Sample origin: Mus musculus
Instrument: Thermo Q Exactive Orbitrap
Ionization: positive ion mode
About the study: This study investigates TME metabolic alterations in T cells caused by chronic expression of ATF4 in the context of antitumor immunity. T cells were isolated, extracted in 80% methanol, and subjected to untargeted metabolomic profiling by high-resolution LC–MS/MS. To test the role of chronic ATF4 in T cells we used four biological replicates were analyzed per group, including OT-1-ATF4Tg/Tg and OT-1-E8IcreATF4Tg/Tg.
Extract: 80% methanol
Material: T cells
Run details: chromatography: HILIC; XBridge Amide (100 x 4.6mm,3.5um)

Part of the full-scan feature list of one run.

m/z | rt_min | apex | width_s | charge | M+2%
199.133 | 3.39 | 3.3e4 | 12 | - | -
121.101 | 3.39 | 3.2e4 | 21 | - | -
337.237 | 3.39 | 3.1e4 | 9 | - | -
157.133 | 3.39 | 3.0e4 | 17 | - | -
215.128 | 3.39 | 2.7e4 | 7 | - | -
60.056 | 3.39 | 2.5e4 | 21 | - | -
192.102 | 3.39 | 2.4e4 | 12 | - | -
132.106 | 3.42 | 1.2e5 | 27 | - | -
345.130 | 3.42 | 1.1e5 | 9 | - | -
324.201 | 3.42 | 9.4e4 | 7 | - | -
273.169 | 3.42 | 7.5e4 | 9 | - | -
313.200 | 3.42 | 7.3e4 | 12 | - | -
297.206 | 3.42 | 5.5e4 | 16 | - | -
239.164 | 3.42 | 5.4e4 | 19 | - | -
141.091 | 3.42 | 3.7e4 | 16 | - | -
399.178 | 3.42 | 3.7e4 | 10 | - | -
247.166 | 3.42 | 3.6e4 | 12 | - | -
172.169 | 3.42 | 3.4e4 | 7 | - | -
157.086 | 3.42 | 3.2e4 | 9 | - | -
469.327 | 3.42 | 2.8e4 | 12 | - | -
155.107 | 3.42 | 2.5e4 | 14 | - | -
62.060 | 3.42 | 2.5e4 | 26 | - | -
115.050 | 3.42 | 2.4e4 | 12 | - | -
371.183 | 3.42 | 2.4e4 | 12 | - | -
271.105 | 3.44 | 9.6e4 | 7 | - | -
216.196 | 3.44 | 9.5e4 | 7 | - | -
166.094 | 3.44 | 2.2e4 | 16 | - | -
122.096 | 3.47 | 3.3e5 | 10 | - | -
244.191 | 3.47 | 2.0e5 | 7 | - | -
132.107 | 3.47 | 1.7e5 | 32 | - | -
330.263 | 3.47 | 1.4e5 | 12 | - | -
233.149 | 3.47 | 1.3e5 | 12 | - | -
449.148 | 3.47 | 1.2e5 | 7 | - | -
183.101 | 3.47 | 7.4e4 | 7 | - | -
316.320 | 3.47 | 7.1e4 | 7 | - | -
172.133 | 3.47 | 6.7e4 | 37 | - | -
282.146 | 3.47 | 6.3e4 | 7 | - | -
336.201 | 3.47 | 6.2e4 | 7 | - | -
88.112 | 3.47 | 5.1e4 | 34 | - | -
142.086 | 3.47 | 5.1e4 | 27 | - | -
744.551 | 3.47 | 4.6e4 | 7 | - | -
128.107 | 3.47 | 4.5e4 | 32 | - | -
357.131 | 3.47 | 4.2e4 | 9 | - | -
172.097 | 3.47 | 3.5e4 | 22 | - | -
187.108 | 3.47 | 3.3e4 | 24 | - | -
742.536 | 3.47 | 3.3e4 | 9 | - | -
171.076 | 3.47 | 2.9e4 | 10 | - | -
132.112 | 3.47 | 2.6e4 | 9 | - | -
202.108 | 3.47 | 2.5e4 | 21 | - | -
161.092 | 3.47 | 2.4e4 | 14 | - | -
165.113 | 3.47 | 2.3e4 | 10 | - | -
269.107 | 3.47 | 2.3e4 | 14 | - | -
738.526 | 3.50 | 1.5e5 | 7 | 1 | -
351.193 | 3.50 | 7.3e4 | 12 | - | -
164.074 | 3.50 | 6.5e4 | 7 | - | -
187.144 | 3.50 | 5.0e4 | 12 | - | -
186.112 | 3.50 | 4.6e4 | 14 | - | -
728.601 | 3.50 | 4.1e4 | 7 | - | -
160.076 | 3.50 | 3.5e4 | 17 | - | -
158.165 | 3.50 | 3.4e4 | 26 | - | -
132.110 | 3.50 | 3.2e4 | 14 | - | -
88.050 | 3.50 | 2.7e4 | 19 | - | -
288.289 | 3.53 | 3.7e5 | 9 | - | -
205.170 | 3.53 | 2.8e5 | 32 | - | -
457.125 | 3.53 | 2.6e5 | 16 | 1 | -
434.779 | 3.53 | 1.1e5 | 9 | - | -
191.154 | 3.53 | 1.1e5 | 48 | - | -
441.151 | 3.53 | 9.4e4 | 14 | - | -
868.550 | 3.53 | 8.8e4 | 10 | 1 | -
140.068 | 3.53 | 5.8e4 | 12 | - | -
156.042 | 3.53 | 4.8e4 | 31 | - | -
297.242 | 3.53 | 3.9e4 | 7 | - | -
130.065 | 3.53 | 3.4e4 | 27 | - | -
104.107 | 3.56 | 3.8e5 | 16 | - | -
325.248 | 3.56 | 3.5e5 | 7 | - | -
195.160 | 3.56 | 3.0e5 | 46 | 1 | -
474.233 | 3.56 | 2.9e5 | 7 | - | -
243.183 | 3.56 | 2.7e5 | 12 | 2 | -
257.222 | 3.56 | 2.1e5 | 7 | - | -
468.191 | 3.56 | 2.1e5 | 9 | - | -
363.204 | 3.56 | 1.7e5 | 7 | - | -
283.117 | 3.56 | 1.7e5 | 26 | - | -
383.301 | 3.56 | 1.7e5 | 7 | - | -
202.969 | 3.56 | 9.4e4 | 31 | - | -
451.164 | 3.56 | 8.4e4 | 7 | - | -
230.175 | 3.56 | 5.5e4 | 10 | - | -
146.117 | 3.56 | 5.1e4 | 32 | - | -
664.490 | 3.56 | 4.9e4 | 7 | - | -
186.995 | 3.56 | 4.5e4 | 19 | - | -
118.082 | 3.56 | 4.1e4 | 27 | - | -
858.598 | 3.59 | 2.3e5 | 9 | 1 | -
132.097 | 3.59 | 2.0e5 | 32 | - | -
132.098 | 3.59 | 1.5e5 | 10 | - | -
856.583 | 3.59 | 1.5e5 | 7 | 1 | -
854.566 | 3.59 | 1.0e5 | 7 | - | -
195.123 | 3.59 | 4.5e4 | 32 | - | -
147.055 | 3.59 | 3.4e4 | 26 | - | -
166.079 | 3.59 | 3.3e4 | 17 | - | -
820.618 | 3.62 | 2.2e5 | 8 | - | -
860.613 | 3.62 | 1.9e5 | 7 | - | -
